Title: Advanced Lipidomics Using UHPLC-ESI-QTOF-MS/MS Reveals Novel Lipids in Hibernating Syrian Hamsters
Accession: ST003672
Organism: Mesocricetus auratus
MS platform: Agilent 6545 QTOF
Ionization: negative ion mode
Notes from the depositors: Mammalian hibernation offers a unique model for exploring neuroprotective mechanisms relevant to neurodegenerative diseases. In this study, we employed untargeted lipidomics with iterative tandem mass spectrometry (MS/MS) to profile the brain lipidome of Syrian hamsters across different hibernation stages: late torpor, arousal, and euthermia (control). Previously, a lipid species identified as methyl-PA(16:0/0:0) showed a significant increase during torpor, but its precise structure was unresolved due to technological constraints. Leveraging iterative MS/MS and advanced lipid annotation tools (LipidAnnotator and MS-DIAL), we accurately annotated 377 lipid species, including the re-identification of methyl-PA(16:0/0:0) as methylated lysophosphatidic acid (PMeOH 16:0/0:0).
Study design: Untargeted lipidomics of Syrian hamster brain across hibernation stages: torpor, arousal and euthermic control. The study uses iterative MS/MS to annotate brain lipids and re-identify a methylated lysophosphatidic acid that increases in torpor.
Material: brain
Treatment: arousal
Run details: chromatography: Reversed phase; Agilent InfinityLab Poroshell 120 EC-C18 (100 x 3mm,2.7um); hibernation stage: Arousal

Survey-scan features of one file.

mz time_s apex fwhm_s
804.934 1075 9.4e2 72
121.028 1075 1.7e3 13
605.022 1075 1.4e3 87
127.075 1076 7.8e2 33
238.074 1076 7.3e2 29
813.007 1077 1.7e3 299
187.096 1077 1.6e3 98
773.004 1077 1.1e3 34
495.441 1077 7.9e2 51
429.013 1077 5.9e3 324
757.020 1077 4.5e3 299
551.024 1077 4.3e3 56
265.007 1077 2.3e3 302
814.988 1077 2.0e3 308
856.973 1077 1.9e3 293
758.999 1077 1.7e3 74
896.985 1077 1.4e3 279
880.997 1077 1.4e3 299
839.025 1077 1.2e3 14
224.022 1077 8.1e2 116
923.004 1078 5.1e3 4
924.979 1078 3.4e3 7
884.963 1078 2.8e3 6
608.992 1078 1.9e3 337
964.992 1078 1.9e3 4
690.998 1078 1.6e3 311
1170.985 1078 1.4e3 4
1046.995 1078 1.1e3 10
882.981 1078 1.0e3 305
676.996 1078 9.0e2 49
1128.993 1078 8.9e2 6
1006.980 1078 8.5e2 8
139.022 1078 8.0e2 5
1302.869 1078 7.6e2 2
1186.969 1078 7.5e2 41
567.004 1078 7.3e2 2
1088.983 1078 1.0e3 5
554.978 1078 9.1e2 9
760.972 1078 8.0e2 4
738.980 1078 7.7e2 3
636.980 1078 7.7e2 5
635.007 1079 2.3e3 236
844.605 1079 1.4e3 2
512.990 1079 9.8e2 5
341.108 1079 9.0e2 5
134.989 1079 8.9e2 4
472.975 1079 7.9e2 10
111.044 1079 7.5e2 2
266.981 1079 7.3e2 7
471.002 1079 2.8e3 4
574.972 1079 2.4e3 4
410.966 1079 2.3e3 4
656.975 1079 2.1e3 3
780.966 1079 1.8e3 4
842.590 1079 1.4e3 4
188.898 1079 1.3e3 3
430.987 1079 1.2e3 4
131.034 1079 1.2e3 11
204.972 1079 1.1e3 4
816.575 1079 1.1e3 7
224.912 1079 1.0e3 2
348.983 1079 9.9e2 4
186.897 1079 9.4e2 3
308.888 1079 8.8e2 2
135.029 1079 8.4e2 5
904.955 1079 8.2e2 4
390.891 1079 8.1e2 2
594.990 1079 7.8e2 56
181.071 1079 7.5e2 4
116.928 1080 4.9e3 115
184.896 1080 3.5e3 3
492.969 1080 2.8e3 4
1020.024 1080 2.7e3 3
698.963 1080 2.5e3 4
306.995 1080 2.3e3 4
388.999 1080 1.6e3 4
1039.924 1080 1.3e3 5
616.960 1080 1.1e3 3
328.963 1080 1.0e3 3
598.913 1080 9.8e2 2
822.955 1080 9.7e2 4
142.940 1080 9.2e2 3
370.951 1080 9.0e2 2
762.920 1080 8.4e2 3
185.898 1080 8.3e2 2
126.058 1080 5.2e3 4
123.968 1080 3.1e3 5
553.005 1080 1.6e3 15
117.019 1080 1.5e3 11
186.017 1080 1.1e3 3
249.067 1080 9.5e2 2
680.915 1080 8.0e2 3
169.984 1080 7.3e2 3
740.951 1080 7.3e2 3
187.014 1081 2.2e3 3
268.928 1081 1.3e3 3
180.991 1081 8.1e2 5
131.010 1081 7.5e2 4
180.974 1081 7.5e2 3
167.010 1081 7.2e2 3
282.948 1081 2.6e3 4
120.923 1081 2.5e3 6
215.047 1081 9.8e2 3
734.950 1081 8.9e2 3
652.948 1081 8.8e2 4
200.945 1082 2.4e3 4
446.956 1082 2.3e3 4
528.962 1082 1.5e3 14
364.951 1082 1.4e3 4
106.989 1082 1.3e3 4
150.999 1082 8.1e2 3
212.063 1082 7.3e2 7
178.841 1082 2.0e3 6
172.998 1082 1.8e3 3
149.979 1082 1.4e3 11
176.843 1082 1.2e3 7
172.002 1082 8.7e2 4
193.005 1082 8.1e2 4
228.938 1083 2.5e3 11
222.791 1083 1.3e3 7
145.050 1083 9.9e2 10
180.839 1083 9.6e2 6
596.965 1083 7.9e2 5
169.972 1083 7.6e2 8
184.944 1084 3.6e3 5
469.007 1085 7.8e2 6
244.911 1086 1.0e3 6
364.961 1092 8.0e2 4
169.972 1100 8.5e2 21
169.972 1128 7.4e2 12
169.983 1135 7.5e2 3
